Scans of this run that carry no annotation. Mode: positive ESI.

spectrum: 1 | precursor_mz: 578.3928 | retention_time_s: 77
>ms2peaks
184.0728 = 141
502.3278 = 73
520.3398 = 1000
578.3924 = 147

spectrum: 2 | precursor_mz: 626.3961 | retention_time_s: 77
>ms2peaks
100.1117 = 35
104.1082 = 45
113.0957 = 119
184.0717 = 85
461.2063 = 56
503.1803 = 35
505.2000 = 39
527.3022 = 67
544.3275 = 45
550.3364 = 59
564.2382 = 41
564.2940 = 67
566.2739 = 48
568.3398 = 1000

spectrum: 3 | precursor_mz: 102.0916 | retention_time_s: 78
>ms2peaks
58.0701 = 62
60.0478 = 1000
60.0846 = 120
74.1008 = 64
102.0936 = 906

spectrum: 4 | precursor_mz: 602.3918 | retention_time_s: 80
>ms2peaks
104.1075 = 32
184.0730 = 118
526.3307 = 79
544.3396 = 1000
602.3917 = 119

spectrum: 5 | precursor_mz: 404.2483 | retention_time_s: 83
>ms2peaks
111.0083 = 211
129.0184 = 1000
130.0219 = 358
139.0029 = 604
140.0063 = 259
157.0132 = 443
158.0167 = 189
185.0801 = 892
186.0843 = 690
213.0761 = 187
217.0341 = 246
259.1550 = 283
260.1580 = 506
273.0988 = 186
274.1008 = 281
329.1605 = 229
330.1645 = 789
362.2269 = 466

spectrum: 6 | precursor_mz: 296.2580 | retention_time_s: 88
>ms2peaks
59.0563 = 58
84.0895 = 69
100.0920 = 38
100.1113 = 131
119.0901 = 82
149.0211 = 190
149.0259 = 69
166.0039 = 121
205.0839 = 54
212.1041 = 136
213.1259 = 82
240.0842 = 87
251.1534 = 119
254.1146 = 209
279.1585 = 63
279.1844 = 94
279.2351 = 282
296.2549 = 1000

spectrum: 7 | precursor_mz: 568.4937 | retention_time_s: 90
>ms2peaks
100.1131 = 217
104.1084 = 44
146.9826 = 38
363.2930 = 55
365.2084 = 31
465.2326 = 31
469.3873 = 39
508.3364 = 60
509.2640 = 1000
568.4924 = 386

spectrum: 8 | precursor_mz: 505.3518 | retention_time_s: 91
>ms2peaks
59.0637 = 52
100.1134 = 112
101.1126 = 96
102.1295 = 174
103.1409 = 12
363.2953 = 11
364.2903 = 206
375.2956 = 23
389.1345 = 12
445.1939 = 50
487.2997 = 13
505.3508 = 1000

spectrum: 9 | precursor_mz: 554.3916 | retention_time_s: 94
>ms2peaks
104.1072 = 31
184.0731 = 142
478.3300 = 72
496.3402 = 1000
554.3940 = 117

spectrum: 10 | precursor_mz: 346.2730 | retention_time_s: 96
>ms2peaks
98.9842 = 433
157.0945 = 63
173.1448 = 42
174.9916 = 271
176.9890 = 135
214.0484 = 31
242.0066 = 50
250.9997 = 81
253.0002 = 278
269.1125 = 47
284.0190 = 85
286.1690 = 30
302.0200 = 71
328.2240 = 30
329.0062 = 1000
329.0855 = 101
329.1992 = 33
346.2769 = 740

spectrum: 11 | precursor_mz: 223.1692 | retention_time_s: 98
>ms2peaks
102.9688 = 199
139.0508 = 42
149.0168 = 131
149.0253 = 1000
177.0592 = 183
181.0847 = 433

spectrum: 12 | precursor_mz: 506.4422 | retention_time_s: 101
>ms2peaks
83.0892 = 10
100.1119 = 174
104.1041 = 10
184.0714 = 10
239.1535 = 21
239.1687 = 7
365.3039 = 9
377.0931 = 14
407.3229 = 14
433.1535 = 37
445.1908 = 23
446.1910 = 28
446.2057 = 25
461.1861 = 117
470.4169 = 9
489.2194 = 19
489.3568 = 16
506.4403 = 1000

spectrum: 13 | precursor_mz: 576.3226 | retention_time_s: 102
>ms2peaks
100.1130 = 101
165.0310 = 35
183.0419 = 119
229.0011 = 365
379.1074 = 112
435.1681 = 1000
477.2162 = 958
576.3220 = 792

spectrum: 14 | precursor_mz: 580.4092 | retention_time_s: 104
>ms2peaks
184.0731 = 120
504.3459 = 61
522.3553 = 1000
580.4072 = 128

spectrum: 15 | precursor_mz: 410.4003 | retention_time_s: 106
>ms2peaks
81.0730 = 30
83.0866 = 101
100.1137 = 808
135.1136 = 31
150.0212 = 32
281.1978 = 43
311.2204 = 47
357.2751 = 38
375.2614 = 51
393.3200 = 26
410.3976 = 1000

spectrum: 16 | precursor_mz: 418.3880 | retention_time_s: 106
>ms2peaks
83.0877 = 124
88.0815 = 40
100.1130 = 555
186.0871 = 19
319.2026 = 38
333.1902 = 51
335.2066 = 39
335.2247 = 103
345.2069 = 131
358.1544 = 53
358.1730 = 133
418.3843 = 1000

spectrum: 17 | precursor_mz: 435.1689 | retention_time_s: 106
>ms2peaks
117.0126 = 39
129.0096 = 30
147.0189 = 81
159.0187 = 68
165.0331 = 228
183.0394 = 248
229.0022 = 349
379.1119 = 189
435.1681 = 1000

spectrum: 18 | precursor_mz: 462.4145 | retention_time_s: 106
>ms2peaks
83.0872 = 55
100.1121 = 251
119.0894 = 19
195.1117 = 21
195.1270 = 21
207.0412 = 51
239.0597 = 44
282.1763 = 23
282.1948 = 15
319.1925 = 16
341.0186 = 27
342.2043 = 17
363.1894 = 26
402.2055 = 164
417.2245 = 12
445.1156 = 31
445.2296 = 63
462.4159 = 1000

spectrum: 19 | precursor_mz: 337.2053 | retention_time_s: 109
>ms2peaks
89.0645 = 72
100.1147 = 30
122.9760 = 118
133.0593 = 35
133.0764 = 53
151.0999 = 175
156.9803 = 153
171.0010 = 70
177.0137 = 61
194.0914 = 64
199.0309 = 64
201.0445 = 65
254.1539 = 133
279.0951 = 178
319.1937 = 1000
320.2867 = 204
335.1531 = 84

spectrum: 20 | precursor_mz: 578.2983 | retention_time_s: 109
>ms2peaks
88.0793 = 31
88.1149 = 203
147.0222 = 46
165.0332 = 131
183.0422 = 100
215.0922 = 42
229.0010 = 277
379.1025 = 74
435.1662 = 1000
457.1999 = 174
491.2288 = 106
491.2440 = 117
518.2521 = 207
578.3010 = 819

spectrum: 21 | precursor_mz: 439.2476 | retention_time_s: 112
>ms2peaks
319.1951 = 1000
320.2008 = 31
379.2173 = 143
439.2479 = 223

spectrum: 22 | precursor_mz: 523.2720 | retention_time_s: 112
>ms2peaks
59.0639 = 287
86.0986 = 83
104.1081 = 160
105.1108 = 39
124.9986 = 114
184.0728 = 870
185.0735 = 182
359.1928 = 73
419.2014 = 104
505.3597 = 608
505.4162 = 86
523.2650 = 1000

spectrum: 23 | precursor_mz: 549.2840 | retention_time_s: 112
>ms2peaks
59.0630 = 751
104.1095 = 130
119.0856 = 220
120.0913 = 157
133.0646 = 181
184.0735 = 195
185.0756 = 76
263.1230 = 164
264.1251 = 73
307.1068 = 59
397.1962 = 67
411.1748 = 91
435.1672 = 292
437.1969 = 824
490.2323 = 335
531.3786 = 78
532.2365 = 52
532.2812 = 1000

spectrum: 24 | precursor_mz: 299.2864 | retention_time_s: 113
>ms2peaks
96.9536 = 392
114.0529 = 85
130.9386 = 1000
186.9938 = 370
187.0032 = 996
243.0650 = 488

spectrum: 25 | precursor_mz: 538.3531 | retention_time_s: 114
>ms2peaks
100.1138 = 263
147.0202 = 90
259.0114 = 370
305.1782 = 102
437.1757 = 211
439.2494 = 297
465.1771 = 349
477.1912 = 114
478.1858 = 291
480.3417 = 1000
485.3985 = 68
497.2887 = 103
503.4044 = 96
521.1791 = 140
521.2386 = 70
521.4236 = 168
532.3499 = 85
538.3514 = 650

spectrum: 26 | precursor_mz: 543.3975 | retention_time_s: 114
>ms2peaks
280.9927 = 61
325.2183 = 35
483.1948 = 160
487.1611 = 1000
543.3962 = 522

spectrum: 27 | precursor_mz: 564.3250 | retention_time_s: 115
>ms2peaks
100.1136 = 178
119.0862 = 56
220.1208 = 87
223.1456 = 73
235.1463 = 372
237.1650 = 83
279.1232 = 54
281.1066 = 32
299.1250 = 26
313.1336 = 60
331.1425 = 182
339.2514 = 52
465.2221 = 167
465.3495 = 24
529.4182 = 43
547.2573 = 62
547.2869 = 110
564.3195 = 1000

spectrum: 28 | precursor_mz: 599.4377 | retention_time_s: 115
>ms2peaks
100.1145 = 38
104.1062 = 43
179.1017 = 57
219.1755 = 222
319.1973 = 1000
364.1838 = 41
371.2226 = 62
435.2373 = 56
459.2635 = 46
470.2219 = 368
507.2506 = 48
511.3452 = 36
526.2679 = 37
526.2941 = 252
599.4336 = 420

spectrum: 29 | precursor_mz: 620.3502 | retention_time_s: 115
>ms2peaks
100.1125 = 46
184.0699 = 33
195.0400 = 35
213.0521 = 140
259.0125 = 218
409.1156 = 83
465.1797 = 1000
521.2503 = 141

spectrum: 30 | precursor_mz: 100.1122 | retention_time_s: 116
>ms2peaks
53.0420 = 45
55.0576 = 1000
83.0875 = 685
100.1141 = 582

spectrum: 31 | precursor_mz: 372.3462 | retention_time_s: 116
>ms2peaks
59.0647 = 49
100.1166 = 231
133.0658 = 86
151.0762 = 104
159.1165 = 235
205.1245 = 426
283.2624 = 763
327.0158 = 154
327.0809 = 38
355.0913 = 120
355.1119 = 1000
355.1924 = 40
372.3443 = 655

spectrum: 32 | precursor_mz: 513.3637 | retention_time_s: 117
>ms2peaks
104.1077 = 59
184.0774 = 82
185.0794 = 40
186.0760 = 78
457.1532 = 1000
495.3549 = 86
510.3517 = 35
513.3654 = 869

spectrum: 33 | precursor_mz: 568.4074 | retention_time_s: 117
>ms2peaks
184.0735 = 132
492.3448 = 77
510.3568 = 1000
568.4107 = 125

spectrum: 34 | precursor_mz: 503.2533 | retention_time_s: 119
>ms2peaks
83.0495 = 35
171.1221 = 75
227.0461 = 210
257.0575 = 149
283.1052 = 113
313.1223 = 601
369.1823 = 147
391.1403 = 76
435.1803 = 120
447.1917 = 870
503.2518 = 1000

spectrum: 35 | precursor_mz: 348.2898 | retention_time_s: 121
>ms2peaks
98.9852 = 458
100.1128 = 58
113.0570 = 41
174.9899 = 236
176.9906 = 129
205.0730 = 50
219.1204 = 52
227.9992 = 35
235.1480 = 59
253.0002 = 99
253.0215 = 55
254.9953 = 198
265.1510 = 38
265.1660 = 57
331.0036 = 1000
331.1388 = 63

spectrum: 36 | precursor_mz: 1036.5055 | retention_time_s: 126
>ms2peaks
119.0855 = 39
397.2019 = 65
411.1815 = 30
531.2734 = 1000
548.3011 = 412
1036.5114 = 229

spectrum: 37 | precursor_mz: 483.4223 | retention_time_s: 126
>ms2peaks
89.0607 = 246
90.0656 = 56
133.0876 = 310
134.0885 = 84
177.1130 = 135
195.1191 = 43
221.1384 = 35
240.1558 = 48
283.1772 = 1000
284.1790 = 978
423.2105 = 43
465.3919 = 67
466.3851 = 544

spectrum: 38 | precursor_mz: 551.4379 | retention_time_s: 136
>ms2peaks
59.0638 = 72
119.0869 = 264
120.0889 = 111
133.0668 = 75
135.0782 = 61
184.0750 = 62
237.1601 = 92
238.1687 = 100
295.1949 = 698
309.1298 = 58
310.1367 = 55
414.1905 = 97
491.1302 = 46
491.2224 = 35
491.2987 = 43
533.2966 = 43
534.2891 = 1000
551.4366 = 902

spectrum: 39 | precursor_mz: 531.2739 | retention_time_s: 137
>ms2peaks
119.0859 = 444
133.0663 = 103
135.0800 = 19
235.1471 = 37
237.1621 = 22
243.1055 = 21
263.1258 = 71
307.1189 = 43
397.2057 = 89
411.1833 = 65
472.3079 = 19
529.5804 = 20
531.2738 = 1000

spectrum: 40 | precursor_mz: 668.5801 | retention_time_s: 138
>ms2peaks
100.1132 = 170
184.0749 = 31
219.1765 = 21
281.2532 = 12
524.3796 = 20
546.3491 = 10
547.3574 = 13
548.3856 = 10
608.3018 = 21
608.3578 = 11
608.4236 = 25
608.4606 = 14
624.4186 = 14
634.3134 = 11
650.3888 = 11
651.3237 = 271
651.3973 = 22
668.5828 = 1000

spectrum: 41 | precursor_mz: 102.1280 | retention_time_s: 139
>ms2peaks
58.0679 = 58
60.0478 = 536
60.0840 = 133
74.0985 = 43
102.1298 = 1000

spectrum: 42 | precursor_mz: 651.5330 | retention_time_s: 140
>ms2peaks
59.0633 = 127
104.1092 = 29
125.0028 = 34
184.0732 = 889
185.0779 = 104
219.1706 = 85
347.2785 = 37
369.1540 = 39
524.3633 = 37
591.3947 = 127
591.4359 = 29
593.4868 = 98
634.3356 = 51
634.3854 = 40
651.5270 = 1000

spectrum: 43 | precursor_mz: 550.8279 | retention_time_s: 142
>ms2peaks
100.1116 = 45
104.1097 = 140
125.0030 = 38
184.0717 = 167
184.0960 = 20
311.0265 = 27
341.3122 = 42
462.1993 = 32
491.2997 = 108
506.3645 = 320
506.3941 = 76
521.2551 = 158
521.2764 = 109
533.2505 = 26
533.2703 = 147
533.4205 = 35
541.8344 = 87
550.8344 = 1000

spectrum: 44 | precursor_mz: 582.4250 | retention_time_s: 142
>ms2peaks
184.0735 = 126
506.3614 = 69
524.3719 = 1000
582.4241 = 128

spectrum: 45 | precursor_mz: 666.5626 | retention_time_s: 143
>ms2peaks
100.1115 = 262
104.1051 = 40
184.0751 = 247
321.2149 = 158
323.2084 = 88
323.2287 = 35
371.2260 = 76
384.2355 = 58
487.2796 = 65
487.2901 = 43
506.2851 = 44
506.3549 = 44
524.3697 = 1000
546.3484 = 103
562.3159 = 186
606.4610 = 48
631.4847 = 111
649.3766 = 50

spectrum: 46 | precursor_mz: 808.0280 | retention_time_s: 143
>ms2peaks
487.2795 = 155
546.3525 = 1000
546.4003 = 30
808.0323 = 281

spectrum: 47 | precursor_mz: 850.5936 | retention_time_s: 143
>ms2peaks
465.2355 = 166
487.2811 = 131
546.3531 = 658
568.3342 = 82
850.5882 = 1000

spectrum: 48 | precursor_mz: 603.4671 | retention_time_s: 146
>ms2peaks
321.2112 = 1000
603.4661 = 667

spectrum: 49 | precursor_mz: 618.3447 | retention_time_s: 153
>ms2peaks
88.0775 = 67
88.1136 = 89
119.0862 = 107
133.0650 = 22
263.1277 = 52
307.1113 = 23
397.1997 = 69
411.1739 = 31
531.2738 = 479
618.3450 = 1000

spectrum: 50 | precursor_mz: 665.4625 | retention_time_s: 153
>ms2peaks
83.0882 = 15
100.1130 = 203
184.0761 = 27
345.3138 = 22
446.1568 = 8
555.2711 = 19
561.2302 = 38
637.3108 = 30
638.3070 = 116
659.2789 = 21
659.3069 = 41
665.4617 = 1000

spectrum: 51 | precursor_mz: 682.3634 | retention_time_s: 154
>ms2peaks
337.0246 = 9
525.1766 = 22
581.2385 = 152
637.3041 = 237
682.3618 = 1000

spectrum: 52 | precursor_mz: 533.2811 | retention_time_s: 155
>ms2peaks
118.0734 = 13
119.0858 = 284
120.0902 = 193
121.0939 = 27
133.0616 = 13
133.0687 = 55
134.0701 = 27
263.1255 = 31
264.1323 = 64
265.1243 = 21
309.1266 = 24
398.2098 = 24
399.1930 = 16
399.2150 = 28
412.1734 = 12
413.1822 = 46
413.1948 = 12
533.2830 = 1000

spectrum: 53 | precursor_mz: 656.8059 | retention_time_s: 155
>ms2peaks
525.1812 = 31
526.1941 = 46
527.1833 = 94
581.2430 = 142
582.2449 = 96
583.2484 = 343
637.3051 = 390
638.3079 = 53
639.3121 = 1000
640.3157 = 49
654.3344 = 57
656.8123 = 80

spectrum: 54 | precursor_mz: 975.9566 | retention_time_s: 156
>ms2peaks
525.1761 = 59
581.2402 = 211
582.2388 = 178
637.3026 = 716
637.3244 = 145
638.3093 = 686
639.3082 = 171
654.3245 = 109
655.3400 = 85
656.3133 = 44
658.1768 = 22
659.2454 = 22
659.2877 = 730
660.2894 = 483
661.2892 = 90
967.4563 = 36
975.9581 = 1000

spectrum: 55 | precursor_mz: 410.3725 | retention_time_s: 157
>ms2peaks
88.1128 = 38
100.1133 = 173
133.0868 = 35
195.1228 = 194
196.1275 = 84
197.1253 = 232
309.2063 = 1000
350.2196 = 131
369.2268 = 58
369.2701 = 58
375.3336 = 78
392.3637 = 40
393.3395 = 155
393.3582 = 60

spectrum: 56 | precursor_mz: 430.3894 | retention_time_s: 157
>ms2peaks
100.1124 = 75
309.2089 = 172
310.2094 = 485
311.2944 = 897
367.3590 = 127
368.2390 = 68
370.2296 = 34
395.3580 = 88
430.3888 = 1000

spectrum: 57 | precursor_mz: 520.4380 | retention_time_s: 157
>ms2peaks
100.1182 = 212
104.1096 = 236
184.0751 = 978
239.1627 = 387
321.0300 = 483
369.2322 = 370
377.0837 = 299
433.1629 = 441
467.3879 = 542
485.4052 = 425
502.3202 = 346
502.3328 = 432
503.2158 = 519
503.2362 = 1000
503.3108 = 432
503.4070 = 932
503.4374 = 432
520.4328 = 766

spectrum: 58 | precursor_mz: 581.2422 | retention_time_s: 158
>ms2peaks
141.0701 = 8
147.1179 = 12
163.0182 = 10
227.0478 = 7
239.0477 = 13
295.1049 = 8
337.0254 = 102
393.0869 = 64
413.0589 = 10
469.1208 = 52
525.1776 = 217
581.2424 = 1000

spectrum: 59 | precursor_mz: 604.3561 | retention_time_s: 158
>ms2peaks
74.0984 = 754
119.0811 = 61
263.1297 = 182
440.1655 = 411
531.2767 = 1000
548.2732 = 262

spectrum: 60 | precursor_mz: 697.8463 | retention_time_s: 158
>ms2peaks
100.1129 = 54
525.1820 = 67
581.2427 = 319
582.2436 = 45
637.3054 = 1000
638.3109 = 185
659.2881 = 651
697.8541 = 85

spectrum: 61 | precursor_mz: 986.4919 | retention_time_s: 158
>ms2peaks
581.2202 = 60
581.2422 = 144
617.1868 = 62
637.3072 = 1000
654.3227 = 82
654.3430 = 74
659.2835 = 125
675.2604 = 42
676.2668 = 77
682.3646 = 942
986.5004 = 247

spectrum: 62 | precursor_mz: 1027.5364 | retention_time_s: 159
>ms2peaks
100.1130 = 38
637.3051 = 53
637.3266 = 37
659.2878 = 268
660.3042 = 30
675.2428 = 39
682.3621 = 1000
736.4133 = 926

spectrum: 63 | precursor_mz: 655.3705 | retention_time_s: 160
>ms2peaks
526.1841 = 85
581.2417 = 68
582.2465 = 371
638.3092 = 1000

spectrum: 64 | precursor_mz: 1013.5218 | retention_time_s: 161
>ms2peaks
100.1138 = 28
375.3195 = 215
376.3294 = 233
377.3045 = 215
637.2932 = 303
637.3110 = 583
637.3353 = 210
654.3286 = 284
736.3927 = 526
736.4181 = 602
951.4039 = 684
953.3182 = 171
953.3857 = 86
1013.5150 = 1000

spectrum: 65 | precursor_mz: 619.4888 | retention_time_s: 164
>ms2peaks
88.0772 = 119
88.1136 = 267
89.1168 = 45
119.0864 = 107
120.0903 = 32
133.0655 = 23
263.1275 = 33
264.1324 = 24
339.2516 = 90
397.2010 = 29
398.2054 = 52
412.1853 = 29
531.2745 = 83
532.2777 = 625
619.4896 = 1000

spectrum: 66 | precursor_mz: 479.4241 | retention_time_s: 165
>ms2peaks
59.0640 = 49
88.0811 = 24
88.1128 = 214
100.1164 = 76
374.2491 = 49
380.3606 = 198
419.2583 = 493
419.2732 = 104
461.3991 = 55
479.4174 = 1000

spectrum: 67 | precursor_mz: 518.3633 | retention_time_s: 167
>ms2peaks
100.1114 = 599
396.1279 = 27
435.2118 = 86
518.3660 = 1000

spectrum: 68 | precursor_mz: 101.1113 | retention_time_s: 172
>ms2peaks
54.0457 = 13
55.0579 = 182
56.0608 = 305
59.0632 = 214
60.0460 = 22
83.0863 = 20
84.0910 = 342
101.1122 = 1000

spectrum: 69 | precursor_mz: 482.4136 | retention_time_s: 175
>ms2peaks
100.1085 = 53
100.1198 = 53
191.1004 = 218
283.1772 = 88
297.1483 = 453
341.3040 = 97
389.3439 = 415
429.3688 = 163
429.3957 = 327
447.3761 = 1000
447.3925 = 222
465.2472 = 453
465.3126 = 340

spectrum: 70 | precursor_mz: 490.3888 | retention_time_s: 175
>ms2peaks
83.0864 = 93
100.1138 = 743
391.2121 = 101
391.2832 = 76
447.2858 = 54
490.3953 = 1000

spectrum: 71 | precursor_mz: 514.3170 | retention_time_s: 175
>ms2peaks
83.0903 = 21
100.1123 = 139
107.0834 = 8
119.0847 = 76
135.0842 = 36
415.2087 = 194
415.2317 = 63
514.3136 = 1000

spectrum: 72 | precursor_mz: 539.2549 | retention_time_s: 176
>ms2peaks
131.0434 = 17
159.0810 = 281
175.0114 = 74
231.0768 = 46
357.0682 = 57
357.9422 = 14
483.1812 = 100
483.2005 = 150
521.4349 = 52
522.4780 = 69
539.2583 = 1000

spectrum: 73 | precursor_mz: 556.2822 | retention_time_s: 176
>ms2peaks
159.0792 = 218
207.0311 = 93
223.0638 = 169
225.0662 = 65
267.0010 = 67
268.9992 = 99
282.0529 = 95
283.0446 = 84
355.0737 = 183
356.0603 = 116
357.0706 = 484
371.1025 = 207
371.1136 = 75
372.1055 = 190
373.0968 = 718
483.1875 = 107
539.1497 = 176
539.2592 = 1000

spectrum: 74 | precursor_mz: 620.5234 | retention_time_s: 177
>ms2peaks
88.0774 = 183
88.1138 = 409
89.1168 = 145
100.1135 = 260
119.0860 = 147
339.2497 = 281
340.2590 = 379
399.2077 = 63
433.1562 = 410
503.4049 = 126
532.2720 = 228
533.2794 = 1000
555.2642 = 66
567.4396 = 56
575.2934 = 73
585.3065 = 57
602.4244 = 69
618.3774 = 59

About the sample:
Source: Homo sapiens
Material: plasma
Treatment: rest
Method: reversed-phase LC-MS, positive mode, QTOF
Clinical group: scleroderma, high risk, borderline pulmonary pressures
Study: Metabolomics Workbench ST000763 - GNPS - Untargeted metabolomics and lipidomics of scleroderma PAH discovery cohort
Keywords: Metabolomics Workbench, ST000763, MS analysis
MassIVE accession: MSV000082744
